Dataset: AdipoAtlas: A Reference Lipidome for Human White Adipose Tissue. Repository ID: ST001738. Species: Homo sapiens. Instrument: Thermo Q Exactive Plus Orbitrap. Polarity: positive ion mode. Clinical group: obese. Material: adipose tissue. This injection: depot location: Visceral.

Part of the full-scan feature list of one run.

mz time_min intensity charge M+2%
152.100 1.00 8.1e5 - -
216.088 1.00 8.1e5 - -
106.087 1.00 8.0e5 - -
433.205 1.00 7.7e5 - -
244.198 1.00 7.7e5 - -
609.309 1.00 7.6e5 - -
121.040 1.00 7.4e5 - -
345.152 1.00 7.4e5 - -
360.238 1.00 7.0e5 - -
525.289 1.00 6.8e5 - -
153.066 1.00 6.5e5 - -
406.236 1.00 6.2e5 - -
653.336 1.00 6.0e5 - -
229.155 1.00 5.9e5 - -
120.081 1.00 5.6e5 - -
100.113 1.00 5.5e5 - -
460.254 1.00 5.4e5 - -
177.112 1.00 5.3e5 - -
367.207 1.00 5.3e5 - -
574.307 1.00 5.2e5 - -
149.107 1.00 5.2e5 - -
268.127 1.00 4.8e5 - -
256.175 1.01 4.4e6 1 -
314.181 1.01 2.7e6 1 -
357.236 1.01 2.1e6 2 -
168.123 1.01 1.9e6 - -
428.249 1.01 1.9e6 1 -
379.249 1.01 1.9e6 2 -
384.223 1.01 1.7e6 - -
327.201 1.01 1.4e6 - -
421.761 1.01 1.3e6 - -
481.281 1.01 1.1e6 - -
423.275 1.01 9.2e5 2 -
201.073 1.01 8.4e5 - -
591.346 1.01 8.3e5 - -
480.756 1.01 8.1e5 - -
243.685 1.01 8.0e5 - -
301.126 1.01 7.1e5 - -
401.764 1.01 7.0e5 - -
465.787 1.01 6.7e5 - -
176.066 1.01 6.1e5 - -
696.438 1.01 6.1e5 - -
324.694 1.01 5.9e5 - -
445.288 1.01 5.8e5 - -
241.204 1.01 5.6e5 - -
116.144 1.01 5.3e5 - -
371.228 1.01 5.1e5 - -
370.736 1.01 5.0e5 - -
134.071 1.01 4.9e5 - -
200.089 1.01 4.9e5 - -
162.113 1.01 2.5e6 - -
191.093 1.01 1.8e6 - -
200.145 1.01 1.8e6 - -
270.978 1.01 1.6e6 - -
209.102 1.01 9.7e5 - -
348.723 1.01 9.0e5 - -
150.105 1.01 7.6e5 - -
206.139 1.01 7.4e5 - -
289.126 1.01 7.3e5 - -
460.276 1.01 5.4e5 - -
199.149 1.01 5.2e5 - -
333.152 1.01 4.8e5 - -
149.129 1.02 3.2e6 - -
358.201 1.02 1.3e6 - -
179.965 1.02 1.2e6 - -
300.701 1.02 8.8e5 - -
115.123 1.02 5.4e5 - -
248.222 1.03 5.7e6 1 -
265.204 1.03 4.1e6 2 -
135.003 1.03 3.2e6 - -
243.183 1.03 2.8e6 - -
260.165 1.03 2.6e6 1 -
529.400 1.03 1.5e6 - -
340.260 1.03 1.1e6 - -
129.102 1.03 1.1e6 - -
372.223 1.03 9.4e5 - -
280.092 1.03 9.2e5 - -
340.197 1.03 7.2e5 - -
342.212 1.03 5.0e5 - -
348.210 1.04 3.1e6 1 -
170.190 1.04 9.8e5 - -
416.249 1.04 6.7e5 - -
224.128 1.04 6.0e5 - -
257.100 1.04 5.6e5 - -
515.332 1.04 5.3e5 - -
120.056 1.05 1.2e6 - -
258.110 1.05 1.1e6 - -
218.139 1.05 7.1e5 - -
185.129 1.05 5.6e5 - -
267.124 1.06 2.7e6 - -
196.126 1.06 1.5e6 - -
380.169 1.06 1.3e6 1 -
328.197 1.06 1.1e6 - -
453.344 1.06 9.8e5 - -
197.079 1.06 6.2e5 - -
247.181 1.06 5.9e5 - -
122.097 1.06 5.6e5 - -
223.118 1.07 2.7e6 - -
181.963 1.07 4.9e5 - -
274.180 1.08 1.3e6 - -
240.144 1.08 1.2e6 - -
179.091 1.08 1.2e6 - -
228.121 1.08 1.1e6 - -
267.144 1.08 6.4e5 - -
177.102 1.08 5.4e5 - -
217.108 1.08 5.4e5 - -
152.071 1.08 5.2e6 1 -
169.076 1.08 2.7e6 1 -
296.170 1.08 2.5e6 1 -
430.244 1.08 1.9e6 1 -
284.170 1.08 1.4e6 - -
209.138 1.08 1.1e6 - -
246.149 1.08 9.7e5 - -
119.061 1.08 8.9e5 - -
117.055 1.08 8.3e5 - -
157.084 1.08 7.8e5 - -
158.081 1.08 7.2e5 - -
130.086 1.08 7.2e5 - -
110.060 1.08 5.5e5 - -
134.080 1.09 2.6e6 - -
215.126 1.09 1.6e6 - -
116.071 1.09 1.0e6 - -
223.094 1.09 8.6e5 - -
178.107 1.09 5.5e5 - -
196.118 1.09 5.4e5 - -
128.046 1.09 5.0e5 - -
137.071 1.09 4.9e5 - -
358.187 1.10 2.9e6 1 -
195.088 1.10 1.1e6 - -
295.175 1.10 5.1e5 - -
133.134 1.11 2.5e6 - -
225.110 1.11 1.5e6 - -
253.105 1.11 9.7e5 - -
216.067 1.11 9.7e5 - -
357.215 1.11 9.2e5 - -
283.152 1.11 9.1e5 - -
229.101 1.11 7.2e5 - -
267.120 1.11 6.6e5 - -
237.110 1.11 5.7e5 - -
294.142 1.11 5.6e5 - -
227.175 1.12 2.1e6 1 -
211.094 1.12 7.0e5 - -
173.049 1.12 5.5e5 - -
142.086 1.12 5.2e5 - -
132.048 1.13 1.4e6 - -
172.133 1.13 7.7e5 - -
251.125 1.13 7.4e5 - -
186.113 1.13 5.1e5 - -
182.030 1.13 5.0e5 - -
312.202 1.14 1.7e6 - -
193.144 1.14 1.5e6 - -
112.087 1.14 1.2e6 - -
169.086 1.14 1.1e6 - -
111.081 1.14 1.0e6 - -
194.085 1.14 9.8e5 - -
139.075 1.14 8.7e5 - -
269.136 1.14 7.7e5 - -
273.167 1.14 7.4e5 - -
255.120 1.14 6.0e5 - -
179.107 1.14 5.8e5 - -
244.154 1.14 5.7e5 - -
246.170 1.14 7.5e5 - -
209.074 1.14 6.9e5 - -
109.065 1.14 5.4e5 - -
223.090 1.14 4.9e5 - -
188.092 1.14 4.9e5 - -
211.133 1.15 1.6e6 - -
267.156 1.15 1.5e6 1 -
153.102 1.15 1.3e6 - -
229.144 1.15 7.7e5 - -
157.086 1.15 6.5e5 - -
115.076 1.15 5.8e5 - -
149.071 1.16 1.6e6 1 20
267.996 1.16 1.2e6 - -
171.102 1.16 1.1e6 - -
245.129 1.16 1.1e6 - -
227.128 1.16 8.0e5 - -
229.141 1.16 7.1e5 - -
197.129 1.16 5.3e5 - -
146.060 1.16 5.0e5 - -
251.185 1.17 2.8e6 1 -
211.144 1.17 1.5e6 - -
266.129 1.17 9.4e5 - -
197.117 1.17 9.0e5 - -
221.074 1.17 8.9e5 - -
137.096 1.17 8.6e5 - -
181.122 1.17 6.6e5 - -
193.122 1.17 6.2e5 - -
201.112 1.17 5.5e5 - -
136.076 1.17 5.4e5 - -
179.118 1.17 5.3e5 - -
209.117 1.17 5.3e5 - -
107.086 1.17 5.3e5 - -
524.212 1.17 5.0e5 - -
269.995 1.17 5.0e5 - -
173.107 1.18 3.1e6 - -
123.081 1.18 1.6e6 - -
167.107 1.18 1.6e6 - -
155.107 1.18 1.2e6 - -
141.091 1.18 1.2e6 - -
